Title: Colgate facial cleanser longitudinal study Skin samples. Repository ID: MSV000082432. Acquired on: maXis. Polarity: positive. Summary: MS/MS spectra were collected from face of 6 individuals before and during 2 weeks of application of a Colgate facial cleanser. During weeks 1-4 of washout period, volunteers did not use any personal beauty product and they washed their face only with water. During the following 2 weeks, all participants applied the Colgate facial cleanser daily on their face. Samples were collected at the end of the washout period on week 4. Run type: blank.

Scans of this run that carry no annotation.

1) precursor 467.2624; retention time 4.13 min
m/z (Th),height
123.042,0.206
163.071,0.172
167.068,0.193
167.105,0.167
190.135,0.214
193.160,0.162
212.130,0.185
223.091,0.172
227.121,0.165
239.123,0.274
251.126,0.298
261.114,0.321
265.183,0.177
315.184,0.165
351.181,0.256
353.061,0.198
373.094,0.167
387.233,0.175
391.220,0.274
465.235,0.196
465.281,0.650
467.261,1.000

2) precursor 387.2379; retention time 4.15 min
m/z (Th),height
129.093,0.361
171.108,0.296
173.141,0.253
179.137,0.326
191.020,0.378
191.065,0.558
193.080,0.279
227.129,0.713
234.060,0.459
260.150,0.266
265.148,0.249
267.071,0.249
287.115,0.249
291.195,0.283
325.204,0.266
328.124,0.305
333.235,0.266
351.260,0.318
367.239,0.434
369.136,1.000
369.222,0.438
371.200,0.288

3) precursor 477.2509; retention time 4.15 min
m/z (Th),height
109.066,0.316
133.082,0.344
137.058,0.735
139.112,0.353
143.107,0.363
165.091,0.465
235.136,0.363
237.092,0.428
245.072,0.353
250.062,0.344
253.139,0.367
261.108,0.772
263.115,0.437
269.185,0.358
299.181,0.344
309.159,0.307
319.140,0.321
377.227,0.335
433.246,0.535
459.260,0.470
461.281,0.474
475.258,1.000

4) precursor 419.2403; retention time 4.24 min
m/z (Th),height
149.082,0.155
157.052,0.097
159.079,0.098
163.075,0.128
167.067,0.199
174.069,0.163
179.115,0.139
181.048,0.098
181.085,0.135
192.078,0.132
230.142,0.127
265.150,0.107
270.098,0.181
275.157,0.112
320.070,0.123
361.160,0.097
385.107,0.127
387.212,0.141
403.290,0.112
417.157,0.163
417.222,0.274
419.236,1.000

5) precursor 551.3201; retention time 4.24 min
m/z (Th),height
184.073,0.358
212.173,0.197
235.097,0.192
249.107,0.202
249.143,0.507
250.148,0.202
251.130,0.226
261.084,0.195
274.134,0.183
294.138,0.197
317.214,0.178
325.160,0.327
335.178,0.332
336.186,0.269
340.129,0.204
349.201,0.351
436.260,0.192
499.311,0.188
501.321,0.185
532.295,0.202
535.327,0.276
549.305,1.000

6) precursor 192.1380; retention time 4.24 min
m/z (Th),height
81.071,0.076
161.059,0.072
175.146,0.094
192.135,1.000

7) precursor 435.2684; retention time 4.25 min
m/z (Th),height
167.071,0.083
181.048,0.123
182.052,0.057
183.065,0.050
186.923,0.042
191.071,0.050
207.068,0.053
208.074,0.159
217.144,0.050
225.077,0.200
226.084,0.357
235.103,0.066
245.154,0.045
252.044,0.050
319.114,0.046
357.129,0.042
383.122,0.070
417.151,0.062
418.156,0.062
418.265,0.045
433.248,0.210
435.268,1.000

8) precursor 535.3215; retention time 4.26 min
m/z (Th),height
127.074,0.078
179.069,0.072
195.059,0.060
237.080,0.073
251.120,0.058
265.080,0.073
265.141,0.098
267.158,0.074
274.175,0.069
301.179,0.074
309.166,0.070
318.170,0.062
337.106,0.101
395.207,0.080
419.243,0.107
455.249,0.059
479.261,0.068
511.033,0.096
519.335,0.062
532.299,0.094
533.300,0.312
535.321,1.000

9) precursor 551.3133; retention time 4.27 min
m/z (Th),height
175.145,0.115
183.099,0.124
208.113,0.106
221.151,0.158
245.146,0.108
250.111,0.109
251.130,0.120
252.137,0.162
265.147,0.151
278.149,0.115
328.128,0.121
333.171,0.133
335.181,0.151
351.212,0.121
376.180,0.118
387.258,0.109
393.204,0.209
433.234,0.165
493.277,0.150
536.362,0.144
549.298,0.867
551.320,1.000

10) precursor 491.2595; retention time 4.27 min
m/z (Th),height
109.104,0.161
188.123,0.154
191.108,0.212
199.094,0.206
227.127,0.175
239.070,0.169
249.142,0.169
265.140,0.348
289.111,0.175
309.163,0.220
317.206,0.171
333.181,0.189
335.184,0.280
347.217,0.214
392.201,0.160
435.240,0.175
453.240,0.200
457.307,0.187
471.266,0.272
489.249,0.302
489.284,0.393
491.258,1.000

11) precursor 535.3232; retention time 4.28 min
m/z (Th),height
99.044,0.083
123.084,0.068
137.100,0.071
141.089,0.071
143.108,0.066
161.065,0.089
183.097,0.078
185.133,0.076
240.135,0.072
249.146,0.094
320.170,0.069
330.178,0.069
335.178,0.086
383.125,0.080
393.185,0.067
419.237,0.220
457.271,0.083
479.301,0.082
517.199,0.066
518.313,0.124
533.308,0.515
535.324,1.000

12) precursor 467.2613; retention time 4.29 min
m/z (Th),height
83.047,0.094
99.043,0.150
124.048,0.098
127.076,0.096
143.108,0.092
165.088,0.126
170.115,0.094
189.123,0.105
191.179,0.098
195.136,0.117
230.147,0.096
237.158,0.096
326.167,0.106
335.181,0.117
363.215,0.094
369.183,0.090
435.273,0.098
447.249,0.135
450.243,0.137
464.271,0.184
465.250,0.621
467.255,1.000

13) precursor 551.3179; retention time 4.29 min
m/z (Th),height
123.116,0.088
137.059,0.092
179.072,0.097
183.097,0.099
189.129,0.084
191.075,0.084
245.149,0.099
251.122,0.083
263.121,0.126
278.129,0.088
304.195,0.085
321.165,0.103
331.184,0.122
351.216,0.088
359.183,0.084
369.221,0.114
393.192,0.120
417.270,0.111
473.220,0.131
534.308,0.098
549.297,0.714
551.317,1.000

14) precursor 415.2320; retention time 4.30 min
m/z (Th),height
113.062,0.121
137.057,0.140
161.093,0.182
167.065,0.239
169.083,0.213
175.092,0.147
187.098,0.203
189.121,0.279
227.121,0.130
235.108,0.147
238.995,0.154
239.129,0.140
246.145,0.135
251.208,0.151
282.055,0.125
309.109,0.125
309.273,0.170
363.255,0.128
413.203,0.128
413.261,0.180
413.322,0.201
415.229,1.000

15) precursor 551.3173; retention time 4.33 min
m/z (Th),height
104.110,0.143
175.111,0.095
189.091,0.105
190.059,0.084
207.100,0.126
225.126,0.096
231.069,0.103
247.125,0.091
291.150,0.091
306.094,0.093
333.160,0.089
335.177,0.103
339.122,0.110
349.201,0.110
367.201,0.111
433.295,0.089
435.253,0.109
548.279,0.135
548.323,0.100
549.302,0.412
549.361,0.164
551.325,1.000

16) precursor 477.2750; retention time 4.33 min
m/z (Th),height
107.085,0.137
137.061,0.150
147.115,0.182
162.133,0.141
166.096,0.137
211.139,0.182
247.130,0.147
249.151,0.198
251.126,0.135
271.023,0.154
275.157,0.137
291.159,0.212
360.200,0.137
371.130,0.150
419.239,0.216
439.242,0.146
457.695,0.194
459.220,0.172
461.326,0.184
475.219,0.196
475.270,0.641
477.282,1.000

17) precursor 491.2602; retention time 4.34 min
m/z (Th),height
101.065,0.306
125.096,0.240
133.103,0.194
162.096,0.172
171.098,0.274
183.112,0.422
191.070,0.198
209.134,0.162
231.126,0.181
237.107,0.162
241.090,0.179
245.137,0.206
253.175,0.174
291.162,0.201
331.202,0.211
335.186,0.186
375.207,0.206
415.230,0.294
475.283,0.191
489.247,0.537
489.287,0.282
491.261,1.000

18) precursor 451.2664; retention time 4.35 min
m/z (Th),height
146.108,0.134
165.130,0.113
189.112,0.124
227.125,0.485
245.139,0.164
246.142,0.107
263.120,0.109
309.168,0.152
345.205,0.100
349.201,0.101
351.210,0.136
357.258,0.111
397.229,0.123
415.227,0.430
416.246,0.105
417.225,0.119
419.237,0.099
431.250,0.127
433.246,0.134
449.203,0.152
449.248,0.701
451.264,1.000

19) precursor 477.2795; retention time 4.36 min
m/z (Th),height
75.043,0.101
105.066,0.099
143.106,0.087
159.086,0.101
196.054,0.088
215.138,0.090
222.154,0.083
233.123,0.086
267.097,0.084
279.136,0.116
321.077,0.098
363.232,0.100
387.203,0.117
417.256,0.100
420.245,0.098
439.330,0.083
442.261,0.093
457.256,0.128
459.282,0.152
475.268,1.000
475.324,0.083
477.280,0.646

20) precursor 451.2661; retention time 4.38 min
m/z (Th),height
99.041,0.087
139.107,0.081
140.108,0.081
179.106,0.118
185.138,0.119
191.105,0.114
195.095,0.105
211.137,0.077
234.162,0.088
252.175,0.080
267.156,0.116
283.157,0.077
307.210,0.076
335.179,0.077
373.201,0.081
391.197,0.115
405.201,0.080
431.318,0.076
435.244,0.100
449.245,0.260
449.279,0.296
451.265,1.000

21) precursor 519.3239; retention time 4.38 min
m/z (Th),height
95.056,0.110
115.072,0.087
157.101,0.164
191.057,0.094
194.096,0.089
217.145,0.095
235.134,0.125
256.132,0.077
277.175,0.085
297.178,0.076
323.238,0.082
363.178,0.082
369.139,0.077
392.208,0.085
407.267,0.075
453.293,0.081
474.333,0.086
501.265,0.130
501.318,0.131
517.220,0.140
517.295,0.219
519.327,1.000

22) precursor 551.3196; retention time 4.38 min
m/z (Th),height
131.053,0.153
155.110,0.198
179.077,0.163
184.071,0.256
193.115,0.194
223.094,0.153
260.083,0.166
283.140,0.168
309.170,0.181
351.228,0.159
363.210,0.157
389.184,0.155
405.266,0.153
465.302,0.183
493.271,0.269
533.315,0.224
534.288,0.181
548.385,0.196
549.122,0.151
549.318,0.733
549.380,0.213
551.325,1.000

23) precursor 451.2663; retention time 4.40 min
m/z (Th),height
123.080,0.094
125.060,0.146
137.055,0.107
167.106,0.094
195.097,0.089
202.137,0.091
203.103,0.112
213.093,0.101
219.141,0.111
249.146,0.101
251.166,0.090
268.084,0.093
279.114,0.163
309.166,0.134
355.097,0.093
413.259,0.100
415.238,0.152
417.219,0.148
417.248,0.096
433.256,0.143
449.252,0.962
451.267,1.000

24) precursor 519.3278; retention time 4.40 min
m/z (Th),height
89.062,0.113
99.045,0.171
139.078,0.118
180.081,0.142
186.134,0.192
195.096,0.118
223.154,0.116
233.080,0.192
251.129,0.245
265.140,0.187
291.159,0.260
315.158,0.120
327.142,0.125
348.136,0.118
371.227,0.131
377.194,0.149
429.261,0.122
436.302,0.132
456.324,0.125
500.194,0.151
517.304,0.436
519.322,1.000

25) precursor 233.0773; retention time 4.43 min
m/z (Th),height
112.086,0.149
142.073,0.067
175.115,0.197
179.035,0.117
185.028,0.106
215.179,0.249
233.076,1.000

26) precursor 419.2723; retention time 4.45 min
m/z (Th),height
122.071,0.138
130.075,0.152
135.077,0.173
157.102,0.150
173.057,0.141
191.072,0.230
192.043,0.143
235.111,0.150
259.157,0.157
264.009,0.175
314.191,0.154
321.063,0.145
330.102,0.171
331.209,0.154
359.222,0.249
401.256,0.509
401.290,0.171
402.266,0.198
417.194,0.281
417.229,0.569
417.272,0.265
419.271,1.000

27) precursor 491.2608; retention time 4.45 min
m/z (Th),height
123.083,0.131
125.048,0.139
125.095,0.241
149.069,0.138
181.128,0.188
193.087,0.133
201.131,0.138
209.108,0.145
227.122,0.231
253.100,0.138
265.137,0.196
289.181,0.229
335.185,0.490
375.219,0.163
378.220,0.136
385.069,0.141
457.291,0.141
471.263,0.363
473.246,0.194
489.240,0.143
489.277,0.442
491.264,1.000

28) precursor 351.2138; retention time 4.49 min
m/z (Th),height
107.083,0.055
111.045,0.063
131.082,0.051
139.004,0.047
153.089,0.054
181.121,0.055
193.083,0.042
197.156,0.046
243.055,0.058
251.159,0.043
251.195,0.057
253.142,0.043
253.190,0.067
259.083,0.046
275.201,0.055
291.190,0.088
293.058,0.047
315.190,0.046
331.267,0.052
335.222,0.058
349.191,0.257
351.211,1.000

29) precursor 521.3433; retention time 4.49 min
m/z (Th),height
155.080,0.042
160.103,0.043
189.112,0.056
215.018,0.042
237.139,0.056
251.169,0.062
252.086,0.043
253.188,0.043
261.080,0.044
262.123,0.047
275.129,0.040
293.165,0.040
307.161,0.044
309.173,0.051
323.168,0.039
327.103,0.048
363.178,0.042
379.202,0.090
501.347,0.044
503.331,0.068
519.326,0.376
521.341,1.000

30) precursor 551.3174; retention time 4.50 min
m/z (Th),height
99.037,0.124
164.074,0.097
184.072,0.106
191.102,0.112
199.088,0.114
243.154,0.107
265.147,0.107
294.177,0.101
327.068,0.097
335.185,0.220
347.234,0.127
353.230,0.116
394.862,0.097
409.225,0.141
493.284,0.104
531.296,0.138
532.298,0.235
548.305,0.112
548.356,0.106
549.299,0.581
549.372,0.200
551.315,1.000

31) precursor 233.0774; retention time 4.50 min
m/z (Th),height
100.042,0.117
102.061,0.178
177.123,0.119
199.133,0.180
217.103,0.027
233.075,1.000

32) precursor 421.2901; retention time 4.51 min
m/z (Th),height
95.087,0.043
99.044,0.032
142.096,0.042
151.071,0.061
161.099,0.031
227.124,0.029
234.087,0.033
247.203,0.033
251.134,0.031
261.107,0.047
271.063,0.030
278.142,0.031
281.045,0.037
341.225,0.034
356.144,0.033
362.213,0.034
365.289,0.033
402.269,0.038
403.288,0.070
419.236,0.234
419.272,0.253
421.292,1.000

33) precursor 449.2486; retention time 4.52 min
m/z (Th),height
112.990,0.208
171.098,0.237
183.096,0.184
189.087,0.222
189.116,0.193
189.134,0.216
190.120,0.184
199.134,0.222
207.098,0.368
228.136,0.491
233.119,0.339
241.149,0.324
245.138,0.415
259.154,0.418
293.170,0.196
351.210,0.319
402.233,0.193
429.252,0.456
431.322,0.193
447.239,0.667
447.271,0.559
449.249,1.000

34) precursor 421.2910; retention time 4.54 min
m/z (Th),height
112.087,0.054
127.074,0.040
138.064,0.035
166.117,0.042
193.104,0.037
218.165,0.042
249.144,0.082
285.204,0.037
291.154,0.063
295.187,0.037
321.174,0.037
335.189,0.053
354.107,0.034
369.140,0.041
379.140,0.037
403.239,0.049
403.284,0.105
404.275,0.035
405.294,0.037
419.237,0.165
419.281,0.245
421.294,1.000

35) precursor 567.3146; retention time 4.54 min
m/z (Th),height
159.118,0.362
163.073,0.251
165.058,0.187
166.088,0.189
177.054,0.454
235.146,0.189
251.125,0.977
265.140,0.265
267.113,0.276
267.157,0.231
281.173,0.290
311.168,0.220
341.220,0.192
365.154,0.187
449.248,0.239
489.357,0.206
507.259,0.248
512.334,0.189
564.367,0.265
565.263,0.192
565.327,0.504
565.369,1.000

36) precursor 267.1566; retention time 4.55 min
m/z (Th),height
131.083,0.090
139.079,0.076
161.091,0.069
165.091,0.076
179.082,0.058
189.086,0.015
191.108,0.013
194.125,0.063
228.212,0.100
248.131,0.103
249.152,0.185
249.186,0.053
249.223,0.078
265.168,0.053
265.255,0.042
267.155,1.000

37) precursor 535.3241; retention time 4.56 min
m/z (Th),height
99.044,0.179
175.121,0.097
183.102,0.130
193.092,0.074
207.101,0.094
233.121,0.110
247.127,0.077
248.128,0.177
251.130,0.075
253.137,0.076
285.151,0.087
336.189,0.074
347.186,0.119
349.202,0.099
377.194,0.086
393.224,0.124
394.226,0.127
417.281,0.081
477.279,0.100
487.326,0.081
533.304,0.863
535.319,1.000

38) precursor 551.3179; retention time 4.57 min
m/z (Th),height
111.084,0.089
115.957,0.163
157.106,0.185
165.088,0.142
175.151,0.126
177.091,0.091
193.126,0.102
225.106,0.116
247.193,0.089
263.131,0.120
267.155,0.248
281.139,0.099
293.204,0.098
335.180,0.286
377.200,0.098
419.236,0.104
499.282,0.103
513.323,0.112
548.299,0.126
549.305,0.803
549.370,0.337
551.321,1.000

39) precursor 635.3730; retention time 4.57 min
m/z (Th),height
121.100,0.171
143.082,0.217
177.087,0.179
197.119,0.323
199.144,0.164
215.058,0.176
245.115,0.186
250.137,0.169
259.178,0.191
265.138,0.327
293.221,0.234
295.179,0.194
355.205,0.194
375.212,0.202
413.223,0.191
422.222,0.179
517.272,0.242
592.323,0.199
619.372,0.176
633.343,0.627
633.384,0.456
635.374,1.000

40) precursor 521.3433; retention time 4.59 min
m/z (Th),height
96.045,0.101
99.044,0.090
177.065,0.085
223.071,0.085
227.141,0.085
247.095,0.106
257.187,0.105
267.151,0.095
268.165,0.114
305.211,0.096
325.101,0.084
337.196,0.084
339.943,0.101
365.290,0.109
375.206,0.085
405.201,0.103
503.323,0.122
518.331,0.120
519.250,0.152
519.295,0.406
519.328,0.975
521.346,1.000

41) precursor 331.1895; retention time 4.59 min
m/z (Th),height
93.065,1.000
99.010,0.740
125.097,0.987
137.059,0.844
141.088,0.883
145.097,0.584
149.058,0.597
155.105,0.909
172.140,0.935
183.119,0.922
209.122,0.636
229.078,0.728
230.055,0.597
237.145,0.688
251.180,0.610
311.145,0.559
311.232,0.571
311.677,0.559
314.252,0.662
316.096,0.636
327.203,0.649
329.315,0.559

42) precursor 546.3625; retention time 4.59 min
m/z (Th),height
107.051,0.852
124.074,0.693
149.133,0.723
184.111,0.911
193.127,0.772
233.088,0.743
251.136,0.782
271.169,0.733
295.096,0.772
307.191,1.000
327.103,0.753
338.109,0.733
399.209,0.911
417.272,0.703
453.960,0.723
489.245,0.960
489.286,0.713
509.303,0.703
510.380,0.921
513.253,0.713
527.302,0.852
529.334,0.733

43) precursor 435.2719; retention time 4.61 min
m/z (Th),height
126.099,0.032
139.078,0.033
165.087,0.057
193.117,0.029
207.099,0.046
211.064,0.030
213.132,0.034
219.105,0.040
225.162,0.039
229.139,0.055
244.028,0.033
245.141,0.065
271.131,0.027
302.181,0.030
311.231,0.029
319.186,0.092
335.183,0.051
361.198,0.041
377.228,0.063
399.233,0.043
433.252,0.413
435.268,1.000

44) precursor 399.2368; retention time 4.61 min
m/z (Th),height
81.067,0.077
99.047,0.112
151.074,0.079
166.091,0.084
189.112,0.091
189.131,0.061
193.119,0.133
207.131,0.059
211.132,1.000
212.136,0.111
223.071,0.057
237.144,0.096
239.141,0.060
243.181,0.065
310.222,0.057
317.172,0.059
319.188,0.070
325.178,0.069
364.256,0.078
379.253,0.079
381.267,0.068
399.238,0.467

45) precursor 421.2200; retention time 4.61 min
m/z (Th),height
143.075,0.100
158.114,0.078
165.131,0.111
168.112,0.145
207.138,0.184
213.155,0.083
219.096,0.091
233.116,0.170
234.123,0.079
241.161,0.097
254.138,0.082
261.132,0.086
263.163,0.091
264.163,0.083
291.169,0.097
307.147,0.104
307.175,0.091
387.200,0.084
402.273,0.102
419.241,0.199
419.277,0.859
421.219,1.000

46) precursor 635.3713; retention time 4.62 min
m/z (Th),height
143.108,0.099
151.072,0.113
205.123,0.113
209.044,0.098
225.116,0.098
227.150,0.112
249.110,0.099
275.199,0.135
309.167,0.184
321.199,0.107
329.113,0.124
333.174,0.113
365.195,0.130
391.239,0.098
393.238,0.137
439.259,0.102
447.227,0.128
579.357,0.127
620.318,0.098
632.353,0.127
633.357,0.311
635.369,1.000

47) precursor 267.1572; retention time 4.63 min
m/z (Th),height
111.080,0.068
163.107,0.050
179.105,0.082
189.124,0.064
202.079,0.085
207.137,0.073
213.160,0.086
224.094,0.044
233.146,0.059
235.074,0.067
242.149,0.082
246.085,0.058
249.143,0.028
251.123,0.079
251.203,0.085
263.096,0.070
267.156,1.000

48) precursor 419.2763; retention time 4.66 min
m/z (Th),height
109.100,0.080
127.112,0.070
133.104,0.070
135.114,0.068
171.107,0.064
181.047,0.065
189.102,0.057
227.128,0.163
231.127,0.067
233.112,0.122
245.144,0.111
255.140,0.066
309.144,0.083
339.232,0.069
359.216,0.102
381.243,0.065
399.238,0.259
400.246,0.092
401.255,0.080
403.283,0.090
417.260,0.146
419.272,1.000

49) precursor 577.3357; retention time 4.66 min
m/z (Th),height
101.058,0.184
143.120,0.241
165.126,0.172
181.120,0.244
251.124,0.274
333.207,0.197
347.201,0.182
352.219,0.187
365.243,0.209
378.202,0.308
379.203,0.216
396.240,0.174
432.241,0.179
437.244,0.229
462.249,0.216
463.270,0.316
519.301,0.219
531.340,0.187
558.303,0.174
561.368,0.299
575.314,0.826
577.340,1.000

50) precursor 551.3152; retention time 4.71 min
m/z (Th),height
153.096,0.124
191.072,0.134
206.076,0.131
229.124,0.157
233.118,0.122
249.900,0.122
251.136,0.151
283.151,0.127
303.156,0.162
306.095,0.138
307.178,0.124
309.168,0.210
325.206,0.155
335.217,0.143
340.058,0.122
394.251,0.133
419.162,0.157
533.307,0.131
535.361,0.133
549.323,0.575
549.375,0.487
551.319,1.000

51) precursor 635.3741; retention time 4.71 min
m/z (Th),height
93.066,0.186
163.065,0.205
167.101,0.213
179.107,0.243
193.123,0.208
207.148,0.189
290.075,0.213
317.170,0.210
325.200,0.189
335.224,0.396
351.187,0.199
375.218,0.199
387.235,0.216
393.231,0.270
462.247,0.272
533.261,0.234
578.302,0.267
617.358,0.232
619.417,0.189
633.314,0.259
633.356,1.000
635.379,0.771

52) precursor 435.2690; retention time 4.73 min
m/z (Th),height
85.068,0.062
127.111,0.043
143.105,0.054
149.134,0.046
150.096,0.053
165.132,0.045
166.083,0.044
179.107,0.064
193.116,0.048
203.143,0.040
207.102,0.052
207.136,0.055
255.131,0.047
267.153,0.056
319.154,0.047
327.220,0.040
333.198,0.043
335.187,0.093
401.223,0.076
419.261,0.051
433.257,0.552
435.270,1.000

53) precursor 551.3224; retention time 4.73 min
m/z (Th),height
165.088,0.195
175.100,0.116
195.133,0.106
208.073,0.104
208.134,0.095
222.119,0.089
223.059,0.110
251.121,0.392
290.189,0.098
335.182,0.381
349.199,0.147
351.173,0.150
386.221,0.106
407.200,0.128
411.200,0.100
491.298,0.120
535.327,0.261
548.360,0.094
549.241,0.104
549.302,0.714
549.356,0.283
551.316,1.000

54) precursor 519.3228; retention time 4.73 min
m/z (Th),height
85.028,0.051
110.055,0.049
161.100,0.063
181.176,0.051
183.136,0.050
195.115,0.055
206.072,0.060
237.117,0.064
249.145,0.063
331.160,0.049
331.192,0.052
333.203,0.082
335.187,0.101
443.316,0.050
461.277,0.076
482.297,0.049
501.259,0.051
502.324,0.049
505.331,0.059
517.278,0.187
517.317,0.265
519.329,1.000

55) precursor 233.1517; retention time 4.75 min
m/z (Th),height
145.104,0.076
159.063,0.023
206.148,0.015
233.151,1.000

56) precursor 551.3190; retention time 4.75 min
m/z (Th),height
109.063,0.091
177.093,0.090
184.075,0.187
195.111,0.089
251.121,0.110
251.159,0.118
263.127,0.095
267.156,0.090
291.202,0.163
293.122,0.101
309.170,0.141
323.179,0.107
349.201,0.095
433.228,0.108
467.222,0.092
527.999,0.112
531.338,0.128
535.337,0.123
548.366,0.090
549.301,0.501
549.371,0.294
551.319,1.000

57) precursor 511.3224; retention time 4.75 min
m/z (Th),height
99.042,0.396
127.074,0.401
157.100,0.322
165.091,0.520
166.088,0.286
167.065,0.291
171.118,0.282
173.131,0.304
183.111,0.269
211.132,0.815
237.164,0.410
241.086,0.326
241.168,0.300
251.139,0.353
281.230,0.278
291.107,0.317
352.020,0.295
369.179,0.405
475.311,0.300
509.220,0.736
509.272,1.000
509.314,0.375

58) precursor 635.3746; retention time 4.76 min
m/z (Th),height
105.068,0.191
157.087,0.171
167.105,0.189
183.103,0.173
208.105,0.173
209.138,0.183
210.063,0.178
231.125,0.191
309.138,0.207
309.166,0.209
332.087,0.207
335.223,0.212
345.203,0.191
373.193,0.245
400.247,0.209
475.257,0.183
577.337,0.183
600.330,0.176
633.281,0.212
633.320,0.307
633.356,0.540
635.377,1.000

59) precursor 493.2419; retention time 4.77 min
m/z (Th),height
99.043,0.078
111.081,0.104
119.087,0.087
143.114,0.069
147.115,0.066
153.093,0.105
165.097,0.073
177.126,0.123
195.081,0.086
207.140,0.099
223.089,0.110
304.205,0.068
307.109,0.095
319.196,0.072
323.172,0.073
447.281,0.073
458.254,0.084
474.275,0.069
475.321,0.068
491.221,0.147
491.286,0.248
493.242,1.000

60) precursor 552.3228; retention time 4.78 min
m/z (Th),height
95.086,0.268
165.097,0.268
166.090,0.253
210.122,0.245
225.108,0.238
235.089,0.271
248.126,0.301
249.147,0.286
251.121,0.610
297.177,0.309
335.182,0.383
336.186,0.353
359.219,0.283
364.226,0.238
436.236,0.256
439.269,0.238
467.305,0.264
490.333,0.242
549.302,0.416
549.375,1.000
550.323,0.509
550.369,0.736

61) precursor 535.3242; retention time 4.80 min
m/z (Th),height
95.049,0.099
157.106,0.072
175.077,0.125
177.058,0.115
184.075,0.119
185.099,0.101
191.141,0.109
211.096,0.081
225.112,0.156
235.099,0.090
249.147,0.126
307.146,0.114
309.155,0.088
363.229,0.115
375.205,0.085
377.249,0.082
393.217,0.104
419.233,0.106
479.286,0.076
494.299,0.083
533.299,0.482
535.320,1.000

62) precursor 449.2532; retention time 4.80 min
m/z (Th),height
123.047,0.448
124.083,0.491
161.133,0.539
177.058,0.491
184.106,0.424
190.092,0.418
195.105,0.582
197.132,0.406
205.130,0.418
233.108,0.461
263.167,0.448
276.214,0.412
278.171,0.412
313.164,0.442
331.190,0.442
348.227,0.461
391.222,0.533
415.214,0.509
419.235,0.412
430.298,0.400
433.255,0.885
447.252,1.000

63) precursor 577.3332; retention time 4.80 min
m/z (Th),height
97.103,0.116
143.106,0.137
170.115,0.230
183.095,0.137
217.155,0.118
227.138,0.121
238.975,0.130
253.199,0.122
263.127,0.133
317.200,0.124
323.164,0.116
325.078,0.130
361.199,0.164
363.211,0.118
381.112,0.115
401.167,0.119
419.246,0.122
437.230,0.152
449.316,0.130
574.357,0.137
575.346,0.515
577.335,1.000
